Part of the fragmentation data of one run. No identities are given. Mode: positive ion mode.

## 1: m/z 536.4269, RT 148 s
104.109  11.48
147.071  30.49
184.078  22.96
221.092  11.48
281.059  100.00
326.976  11.48
341.035  16.20
415.058  24.27
502.415  23.51
503.137  11.48

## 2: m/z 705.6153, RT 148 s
125.002  2.14
184.079  100.00
185.082  5.88
705.623  16.60

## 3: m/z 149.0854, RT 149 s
42.035  4.15
65.040  100.00
80.051  8.31
81.049  8.31
93.039  12.46
95.051  8.31
104.054  8.31
107.064  16.61
121.040  16.61
122.072  12.46

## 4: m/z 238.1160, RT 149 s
59.051  2.39
77.041  2.39
103.055  9.55
107.052  3.58
120.084  100.00
125.074  3.58
126.063  3.58
131.062  2.39
136.066  2.39
231.222  2.39

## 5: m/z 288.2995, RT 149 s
57.073  6.81
58.054  6.81
69.072  6.81
70.071  13.61
71.071  6.81
84.087  6.81
88.078  6.81
120.083  34.03
126.055  13.61
288.303  100.00

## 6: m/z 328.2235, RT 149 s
57.072  39.99
70.031  39.99
98.989  79.98
138.056  100.00
148.118  39.99
152.074  39.99
180.073  79.98
184.141  60.01
236.137  79.98
254.149  100.00

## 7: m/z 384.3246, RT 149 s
60.086  5.97
69.068  5.97
85.030  100.00
95.070  5.97
99.062  5.97
112.046  5.97
144.100  5.97
166.101  5.97
241.222  17.90
363.069  11.93

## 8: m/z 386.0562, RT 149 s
60.081  11.97
69.068  2.04
81.073  2.04
85.029  100.00
95.085  2.04
123.122  2.04
136.066  51.03
144.107  3.07
225.226  3.07
327.259  10.73

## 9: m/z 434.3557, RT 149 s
60.083  4.02
69.072  1.38
85.030  1.84
86.098  21.17
125.005  21.90
136.067  2.30
166.067  1.84
184.080  24.07
386.351  2.30
434.360  100.00

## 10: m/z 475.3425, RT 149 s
60.085  8.01
85.030  8.01
86.032  8.01
122.073  16.02
125.000  12.01
136.064  8.01
166.067  8.01
184.080  12.01
434.352  100.00
475.344  87.50

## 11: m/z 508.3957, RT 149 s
60.080  2.39
86.102  7.17
97.105  2.39
104.108  33.23
184.080  7.17
240.112  9.56
451.294  4.78
475.350  7.17
490.386  4.78
508.396  100.00

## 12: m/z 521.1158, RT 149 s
136.066  100.00
508.384  3.79

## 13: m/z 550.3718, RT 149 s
60.085  4.48
86.100  4.48
136.066  54.54
152.191  4.48
173.068  4.48
184.080  100.00
197.167  4.48
209.893  4.48
259.862  4.48
295.110  8.97

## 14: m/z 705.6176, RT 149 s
86.096  2.26
184.080  100.00
185.080  6.47
705.616  22.72

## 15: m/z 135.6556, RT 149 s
65.015  2.80
67.032  5.41
92.028  18.65
94.044  7.65
109.055  3.41
119.041  100.00

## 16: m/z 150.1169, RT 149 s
45.034  2.01
67.034  2.56
70.067  3.31
88.077  3.31
92.027  10.94
94.041  5.62
109.055  2.60
119.039  100.00
136.066  27.10

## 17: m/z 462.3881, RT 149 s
60.086  6.37
71.075  6.37
86.099  9.56
125.000  15.93
136.067  22.39
147.061  6.37
184.078  12.74
341.020  12.74
429.090  6.37
462.390  100.00

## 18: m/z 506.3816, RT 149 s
85.032  17.87
86.103  17.87
98.981  17.87
104.110  89.34
125.002  17.87
131.067  17.87
136.061  17.87
145.101  17.87
184.081  53.60
472.364  100.00

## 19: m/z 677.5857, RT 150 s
184.081  100.00
677.591  14.12

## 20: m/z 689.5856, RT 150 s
86.098  4.72
90.914  4.72
123.014  4.72
124.997  4.72
149.821  4.72
163.983  4.72
184.081  100.00
185.072  4.72
548.491  9.44
677.606  18.87

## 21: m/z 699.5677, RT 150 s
71.074  7.07
86.104  7.07
161.183  7.07
184.074  21.22
204.834  7.07
221.099  7.07
289.882  7.07
516.509  14.14
640.488  35.18
699.563  100.00

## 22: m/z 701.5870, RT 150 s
184.081  100.00
699.552  2.09
701.583  21.19

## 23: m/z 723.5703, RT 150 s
86.102  5.38
104.112  2.69
105.913  2.69
125.005  2.69
184.080  99.56
540.509  8.07
664.497  40.70
686.956  5.38
703.628  37.82
723.570  100.00

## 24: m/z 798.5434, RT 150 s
64.941  5.46
136.067  100.00
184.081  10.93
425.328  10.93
540.490  10.93
644.489  10.93
657.527  10.93
663.483  10.93
664.500  21.85
723.585  43.04

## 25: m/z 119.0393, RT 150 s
40.022  9.75
41.037  9.75
42.039  9.75
43.020  9.75
59.050  19.49
62.928  19.49
65.014  100.00
67.033  19.49
92.028  38.99
119.039  38.99

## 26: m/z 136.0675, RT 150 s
65.014  2.60
67.031  5.04
92.028  15.95
94.043  6.38
109.054  2.74
119.039  100.00
136.067  35.67

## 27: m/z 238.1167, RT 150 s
55.030  2.91
65.014  5.37
67.031  2.78
82.043  3.24
92.028  22.79
94.043  8.42
109.054  4.50
119.038  100.00
120.083  26.98
136.067  37.62

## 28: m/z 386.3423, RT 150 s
60.083  7.51
85.030  100.00
120.081  8.58
136.065  29.32
225.226  2.67
243.245  3.57
327.271  7.11
386.342  26.76

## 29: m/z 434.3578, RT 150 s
60.083  6.12
71.072  1.26
85.030  3.02
86.099  17.99
125.003  24.80
136.065  1.26
166.065  1.26
184.081  22.53
386.344  2.01
434.359  100.00

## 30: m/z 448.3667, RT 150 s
60.081  11.69
67.058  4.68
85.029  19.37
86.099  9.36
95.088  9.36
125.008  11.69
157.057  7.01
184.077  34.52
434.359  100.00
448.366  78.52

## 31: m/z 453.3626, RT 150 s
60.082  7.62
77.022  7.62
79.101  7.62
85.037  15.24
136.070  30.48
137.067  15.24
322.264  30.48
340.288  15.24
435.344  100.00
448.377  46.80

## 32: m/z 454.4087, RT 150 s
60.082  13.99
85.030  66.41
144.112  6.88
153.133  4.59
293.302  6.88
325.250  4.59
395.344  4.59
435.362  6.88
436.356  12.40
454.406  100.00

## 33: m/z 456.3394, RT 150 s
41.045  3.45
85.029  17.24
86.100  17.24
96.926  3.45
100.115  3.45
136.064  6.90
184.079  6.90
288.715  6.90
397.266  100.00
454.418  17.16

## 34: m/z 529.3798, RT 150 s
81.045  3.81
122.076  100.00
126.049  2.54
136.069  2.54
397.268  5.08
408.308  24.76

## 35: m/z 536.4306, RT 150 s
104.111  12.38
122.076  27.42
147.073  12.38
184.079  12.38
221.092  12.38
281.063  58.20
341.032  12.38
415.043  23.71
503.120  9.91
536.432  100.00

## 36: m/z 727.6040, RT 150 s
86.101  5.02
111.995  5.02
147.068  5.02
184.083  25.10
187.102  5.02
281.063  15.05
536.445  20.07
544.534  10.03
668.519  24.98
727.615  100.00

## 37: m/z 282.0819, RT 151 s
80.949  25.00
96.087  25.00
120.095  25.00
130.051  25.00
134.102  50.00
136.064  100.00
147.027  25.00
149.099  25.00
176.059  25.00
200.204  25.00

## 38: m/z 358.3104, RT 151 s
50.900  9.46
60.084  9.46
85.030  100.00
86.099  28.37
136.073  9.46
144.110  9.46
176.040  28.37
188.032  9.46
199.189  18.92
341.105  18.92

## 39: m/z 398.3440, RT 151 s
60.083  12.12
85.030  100.00
95.088  2.07
144.105  4.92
219.219  2.63
237.230  4.34
339.267  5.05

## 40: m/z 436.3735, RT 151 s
60.083  4.39
71.075  1.22
85.034  5.99
86.099  14.49
87.102  1.22
125.006  16.65
184.079  15.36
339.277  1.62
398.339  6.97
436.371  100.00

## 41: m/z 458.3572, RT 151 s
60.085  5.19
67.938  2.60
86.100  23.38
104.109  2.60
125.002  12.99
126.973  2.60
133.093  2.60
184.087  10.39
399.276  25.85
436.374  100.00

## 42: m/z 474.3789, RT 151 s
40.962  14.31
59.901  7.15
60.082  7.15
63.073  7.15
81.074  7.15
85.033  28.61
86.095  7.15
87.043  7.15
399.274  28.61
474.378  100.00

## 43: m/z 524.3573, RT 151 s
85.031  4.46
86.099  2.23
104.108  4.46
129.144  2.23
130.002  2.23
184.081  100.00
185.081  4.46
214.999  4.46
474.387  6.69
524.363  8.92

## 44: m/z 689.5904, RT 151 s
86.097  3.53
108.993  3.53
144.869  3.53
172.883  3.53
184.077  100.00
252.149  3.53
264.248  3.53
431.100  7.06
548.484  7.06
689.587  32.47

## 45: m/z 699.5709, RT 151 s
54.933  7.21
86.099  7.21
104.099  7.21
184.081  28.86
187.962  7.21
216.085  7.21
516.495  14.43
640.476  35.91
689.587  14.43
699.568  100.00

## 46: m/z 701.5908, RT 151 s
184.079  100.00

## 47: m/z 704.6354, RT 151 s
184.079  100.00
185.081  9.12
701.596  3.82

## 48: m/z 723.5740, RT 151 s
86.103  2.59
90.907  2.59
101.897  2.59
109.037  2.59
184.083  41.94
185.085  7.78
540.492  10.36
664.488  38.79
704.551  20.67
723.572  100.00

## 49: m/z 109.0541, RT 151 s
43.037  42.85
47.003  42.85
50.017  42.85
54.036  50.00
65.043  50.00
67.031  50.00
81.050  100.00
82.049  100.00
92.056  50.00
93.065  50.00

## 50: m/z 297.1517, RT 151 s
81.048  28.71
82.049  9.56
98.012  9.56
120.084  19.13
122.079  19.13
123.082  100.00
124.090  28.71
136.070  9.56
144.053  28.71
238.110  19.13

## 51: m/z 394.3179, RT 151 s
44.049  100.00
45.025  15.33
52.980  15.33
60.079  15.33
85.030  30.66
95.089  15.33
98.069  15.33
109.106  15.33
114.881  15.33
377.274  61.33

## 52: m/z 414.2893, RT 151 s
60.083  20.48
78.920  5.12
85.029  97.46
136.065  100.00
144.105  10.24
151.155  10.24
253.261  10.24
279.101  72.80
355.293  20.48
371.238  28.30

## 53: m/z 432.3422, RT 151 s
60.083  4.52
86.099  32.91
125.008  9.03
136.072  9.03
184.081  65.82
279.106  9.03
323.111  9.03
371.243  9.03
414.372  13.55
432.340  100.00

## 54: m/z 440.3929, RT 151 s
57.073  8.06
60.082  16.13
85.031  100.00
136.067  24.18
157.055  8.06
167.142  8.06
269.184  16.13
297.220  16.13
432.337  32.25
440.393  71.58

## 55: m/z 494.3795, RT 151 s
44.050  12.61
80.944  12.61
85.030  12.61
104.108  25.22
136.067  25.22
322.362  25.22
340.370  25.22
436.259  25.22
440.381  37.84
494.372  100.00

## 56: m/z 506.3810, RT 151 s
86.108  5.33
104.108  13.33
124.997  2.67
136.075  2.67
147.050  2.67
159.069  2.67
184.077  8.00
240.105  8.00
341.076  5.33
506.378  100.00

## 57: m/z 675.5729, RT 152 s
86.097  3.48
104.109  2.32
184.077  100.00
240.109  2.32
367.292  3.48
506.830  2.32
508.394  37.77
657.546  3.48
675.578  9.94

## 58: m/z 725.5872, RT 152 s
60.928  1.11
86.100  3.32
146.979  1.11
158.883  1.11
184.079  8.22
542.512  5.53
666.513  42.46
675.578  5.53
723.370  2.21
725.579  100.00

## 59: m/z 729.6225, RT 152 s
82.022  2.12
86.100  2.12
98.920  4.24
104.105  2.12
184.077  100.00
357.001  4.24
542.515  4.24
666.495  17.36
725.594  33.11
729.620  30.52

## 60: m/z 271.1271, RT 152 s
72.044  3.95
119.039  3.95
136.063  100.00

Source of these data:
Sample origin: Homo sapiens
MS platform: ABI Sciex 6600 TripleTOF
Strain: MCF-7
Material: breast cancer cells
Genotype: wild type
Sample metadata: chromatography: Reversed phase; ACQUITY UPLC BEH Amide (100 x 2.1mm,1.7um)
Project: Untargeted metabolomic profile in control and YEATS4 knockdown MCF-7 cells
